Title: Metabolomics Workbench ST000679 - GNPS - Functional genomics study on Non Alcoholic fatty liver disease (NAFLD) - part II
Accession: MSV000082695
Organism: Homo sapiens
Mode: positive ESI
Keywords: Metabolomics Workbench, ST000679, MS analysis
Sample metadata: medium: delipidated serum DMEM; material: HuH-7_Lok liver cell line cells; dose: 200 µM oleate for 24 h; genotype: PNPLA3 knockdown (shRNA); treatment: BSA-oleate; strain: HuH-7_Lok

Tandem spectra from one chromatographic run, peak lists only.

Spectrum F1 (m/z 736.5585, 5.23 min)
184.0724	21
678.5083	100
736.5510	56

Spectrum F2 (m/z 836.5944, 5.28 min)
184.0731	14
576.5060	10
778.5392	100
836.5828	51

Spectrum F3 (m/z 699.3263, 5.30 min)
146.9827	3
184.0732	7
516.4767	44
640.4696	100

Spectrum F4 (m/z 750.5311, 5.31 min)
146.9812	6
184.0736	14
545.4585	17
567.4369	100
691.4313	92

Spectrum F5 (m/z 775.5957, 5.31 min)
184.0722	70
185.0739	8
337.2750	4
339.2870	8
340.2935	7
444.2095	7
656.4142	5
716.4459	7
717.5247	100
757.5406	17
757.5861	10

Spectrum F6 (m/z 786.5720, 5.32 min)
184.0722	17
627.5291	5
645.5413	13
728.5226	100
768.5457	5
786.5668	86

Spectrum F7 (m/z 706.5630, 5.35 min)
184.0729	100
185.0760	36
186.0774	16
704.2728	4

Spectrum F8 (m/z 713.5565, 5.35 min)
146.9832	1
184.0724	23
185.0777	1
530.4921	2
572.4818	4
640.4760	3
641.4580	2
641.4973	1
654.4553	3
654.4853	4
667.4407	2
677.5635	1
695.5674	1
699.5346	7
700.5502	8
701.5527	1
704.5242	25
705.5255	23
706.5212	1
711.2881	1
711.3258	1
713.5489	100

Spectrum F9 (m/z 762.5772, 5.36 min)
184.0732	15
704.5239	100
762.5756	28

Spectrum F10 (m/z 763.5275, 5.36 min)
184.0734	15
704.5216	10
705.5275	100

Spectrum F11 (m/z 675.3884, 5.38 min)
184.0733	100
534.4591	6

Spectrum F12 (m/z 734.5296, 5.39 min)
184.0726	20
313.2718	4
339.2906	30
462.2930	3
480.3177	3
549.4873	100
575.5052	7
676.5255	4
716.5654	4
